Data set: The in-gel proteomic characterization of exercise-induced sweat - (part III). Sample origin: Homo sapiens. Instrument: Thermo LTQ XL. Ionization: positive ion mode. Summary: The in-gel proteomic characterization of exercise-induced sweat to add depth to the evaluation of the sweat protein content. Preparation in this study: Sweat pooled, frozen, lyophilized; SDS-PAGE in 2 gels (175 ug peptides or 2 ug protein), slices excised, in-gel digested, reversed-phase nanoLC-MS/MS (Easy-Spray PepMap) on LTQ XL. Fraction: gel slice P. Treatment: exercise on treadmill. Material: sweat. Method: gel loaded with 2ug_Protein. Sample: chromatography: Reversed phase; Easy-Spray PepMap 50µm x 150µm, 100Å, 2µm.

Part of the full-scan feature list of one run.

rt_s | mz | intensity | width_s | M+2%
1052 | 622.320 | 1.4e5 | 120 | -
1052 | 750.379 | 1.2e5 | 133 | -
1052 | 801.408 | 9.0e4 | 154 | -
1058 | 601.365 | 2.8e6 | 154 | -
1058 | 1140.499 | 2.9e5 | 133 | -
1058 | 637.277 | 2.4e5 | 85 | -
1058 | 574.006 | 2.2e5 | 27 | -
1058 | 966.454 | 1.9e5 | 120 | 16
1058 | 1278.480 | 8.4e4 | 39 | -
1065 | 563.745 | 1.6e6 | 140 | -
1065 | 717.350 | 1.5e6 | 148 | 8
1065 | 573.233 | 4.9e5 | 88 | -
1065 | 623.346 | 4.4e5 | 147 | 8
1065 | 438.267 | 3.6e5 | 137 | -
1065 | 865.406 | 3.4e5 | 114 | 14
1065 | 639.743 | 1.9e5 | 44 | -
1065 | 1149.469 | 1.4e5 | 124 | -
1065 | 1156.495 | 1.4e5 | 154 | -
1065 | 565.247 | 9.9e4 | 110 | -
1065 | 645.329 | 8.4e4 | 110 | -
1072 | 739.334 | 1.4e5 | 140 | -
1072 | 571.756 | 1.2e5 | 105 | -
1080 | 365.148 | 3.3e5 | 158 | -
1080 | 387.130 | 2.8e5 | 159 | -
1085 | 476.208 | 1.4e5 | 148 | -
1090 | 531.348 | 2.1e7 | 66 | 4
1090 | 553.330 | 2.0e6 | 73 | -
1090 | 418.265 | 6.3e5 | 80 | -
1090 | 575.312 | 4.2e5 | 73 | -
1090 | 1061.691 | 1.9e5 | 23 | -
1090 | 574.974 | 1.4e5 | 29 | -
1090 | 539.284 | 1.1e5 | 104 | -
1090 | 631.386 | 1.0e5 | 223 | -
1096 | 555.306 | 4.7e5 | 86 | -
1096 | 402.245 | 1.1e5 | 167 | -
1096 | 597.294 | 1.0e5 | 45 | -
1096 | 385.243 | 1.0e5 | 74 | -
1102 | 640.806 | 1.9e5 | 24 | -
1102 | 531.388 | 8.9e4 | 53 | -
1114 | 676.385 | 6.4e6 | 88 | 6
1114 | 523.233 | 6.2e5 | 37 | -
1114 | 698.367 | 5.4e5 | 88 | -
1114 | 589.353 | 4.5e5 | 100 | -
1114 | 502.322 | 1.6e5 | 109 | -
1114 | 1150.485 | 1.6e5 | 50 | 28
1114 | 457.275 | 1.1e5 | 36 | -
1114 | 372.186 | 8.3e4 | 45 | -
1119 | 643.314 | 1.6e6 | 45 | -
1119 | 508.597 | 1.3e6 | 37 | -
1119 | 740.366 | 1.3e6 | 51 | 8
1119 | 762.392 | 1.2e6 | 57 | -
1119 | 370.687 | 9.1e5 | 37 | -
1119 | 671.333 | 6.7e5 | 37 | 8
1119 | 784.417 | 6.5e5 | 51 | -
1119 | 1523.777 | 4.6e5 | 37 | 33
1119 | 546.261 | 2.4e5 | 45 | -
1119 | 756.422 | 2.1e5 | 51 | -
1119 | 431.234 | 2.0e5 | 37 | -
1119 | 1039.513 | 1.9e5 | 109 | -
1119 | 378.715 | 1.8e5 | 30 | -
1119 | 774.369 | 1.6e5 | 145 | -
1119 | 531.377 | 1.2e5 | 32 | -
1119 | 1547.734 | 1.1e5 | 37 | -
1119 | 614.312 | 9.4e4 | 45 | -
1119 | 781.867 | 9.4e4 | 18 | -
1119 | 706.351 | 9.1e4 | 37 | -
1119 | 1545.758 | 8.3e4 | 45 | -
1125 | 700.343 | 2.5e5 | 109 | -
1125 | 389.238 | 2.2e5 | 102 | -
1125 | 603.370 | 1.5e5 | 153 | -
1125 | 720.349 | 1.2e5 | 124 | -
1125 | 626.288 | 9.0e4 | 51 | -
1125 | 558.250 | 9.0e4 | 63 | -
1132 | 773.382 | 1.5e5 | 110 | -
1132 | 559.226 | 9.9e4 | 167 | -
1132 | 722.326 | 9.5e4 | 69 | -
1159 | 512.219 | 1.7e5 | 241 | -
1159 | 714.332 | 9.5e4 | 138 | -
1172 | 475.286 | 3.4e5 | 59 | -
1172 | 377.111 | 1.7e5 | 44 | -
1172 | 505.169 | 1.3e5 | 37 | -
1172 | 570.007 | 9.9e4 | 18 | -
1178 | 555.747 | 3.4e6 | 38 | -
1178 | 1110.489 | 2.3e6 | 30 | 22
1178 | 606.326 | 1.8e5 | 60 | -
1178 | 1117.447 | 1.6e5 | 152 | -
1178 | 388.254 | 9.7e4 | 66 | -
1178 | 379.164 | 8.7e4 | 172 | -
1184 | 445.057 | 1.2e5 | 201 | -
1190 | 562.755 | 1.4e6 | 34 | -
1190 | 1124.505 | 8.7e5 | 27 | -
1190 | 849.410 | 3.7e5 | 53 | -
1196 | 1265.558 | 1.1e5 | 21 | -
1240 | 707.307 | 2.9e5 | 21 | -
1254 | 565.236 | 9.9e5 | 28 | -
1254 | 633.772 | 2.1e5 | 21 | -
1254 | 543.348 | 9.0e4 | 35 | -
1254 | 566.737 | 8.6e4 | 49 | -
1261 | 1036.459 | 1.7e5 | 69 | -
1268 | 781.425 | 3.1e6 | 34 | 9
